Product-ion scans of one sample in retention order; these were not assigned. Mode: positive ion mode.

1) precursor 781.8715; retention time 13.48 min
(767.5154 44%) | (655.4264 47%) | (533.3345 54%) | (481.8021 47%) | (481.2956 47%) | (423.2588 81%) | (417.2462 45%) | (319.2155 45%) | (287.1841 52%) | (261.1717 100%) | (229.1441 73%) | (203.1263 89%) | (99.0801 50%) | (87.0454 88%)

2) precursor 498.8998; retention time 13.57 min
(496.5681 36%) | (457.2708 12%) | (441.8163 12%) | (387.2534 12%) | (265.1067 12%) | (254.0927 12%) | (231.1015 17%) | (226.9532 47%) | (183.1034 12%) | (161.0596 13%) | (161.0268 14%) | (159.0402 12%) | (158.9647 100%) | (90.9751 28%)

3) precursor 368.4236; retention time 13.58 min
(368.4250 100%) | (327.2249 18%) | (325.1011 12%) | (323.1221 10%) | (301.1660 10%) | (299.1278 10%) | (256.1533 10%) | (239.0864 10%) | (200.9875 11%) | (162.9964 13%) | (148.9824 19%) | (137.0015 10%) | (120.9909 10%) | (107.9690 11%)

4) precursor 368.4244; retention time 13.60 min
(368.4250 100%) | (327.2357 8%) | (324.3202 8%) | (320.1631 11%) | (312.1822 9%) | (301.2031 9%) | (284.0365 8%) | (229.1232 8%) | (193.0885 8%) | (172.0961 7%) | (166.0547 8%) | (162.9969 21%) | (148.9825 8%) | (135.0008 8%)

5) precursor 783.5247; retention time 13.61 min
(783.5222 100%) | (713.9778 36%) | (591.3696 39%) | (510.3371 37%) | (487.3225 38%) | (443.2752 38%) | (417.2480 62%) | (394.2499 64%) | (233.1803 49%) | (215.1646 41%) | (203.1283 74%) | (200.1212 41%) | (145.0891 45%) | (87.0435 57%)

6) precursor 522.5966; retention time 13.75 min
(522.5966 100%) | (519.3040 10%) | (371.1699 9%) | (321.1282 12%) | (298.3401 10%) | (230.9807 16%) | (217.0819 9%) | (184.9831 10%) | (184.8857 9%) | (177.0088 10%) | (162.9989 15%) | (137.0110 10%) | (125.0610 9%) | (120.9867 9%)

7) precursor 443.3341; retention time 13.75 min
(443.3323 100%) | (441.3749 19%) | (441.3514 14%) | (441.3180 31%) | (441.2735 17%) | (432.2629 15%) | (399.2357 18%) | (327.2242 26%) | (301.2139 13%) | (291.1191 15%) | (290.1432 15%) | (170.9601 12%) | (107.9692 13%) | (97.1015 14%)

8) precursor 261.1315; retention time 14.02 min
(261.1326 99%) | (220.1703 43%) | (217.1581 39%) | (206.1188 44%) | (189.0928 99%) | (181.0042 52%) | (164.1113 48%) | (161.0978 100%) | (147.0801 51%) | (146.0718 52%) | (133.0660 52%) | (121.9674 62%) | (121.0664 60%) | (107.0477 38%)

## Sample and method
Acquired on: maXis
Run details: method: RPLC positive mode, maXis impact HD; run type: blank
Dataset: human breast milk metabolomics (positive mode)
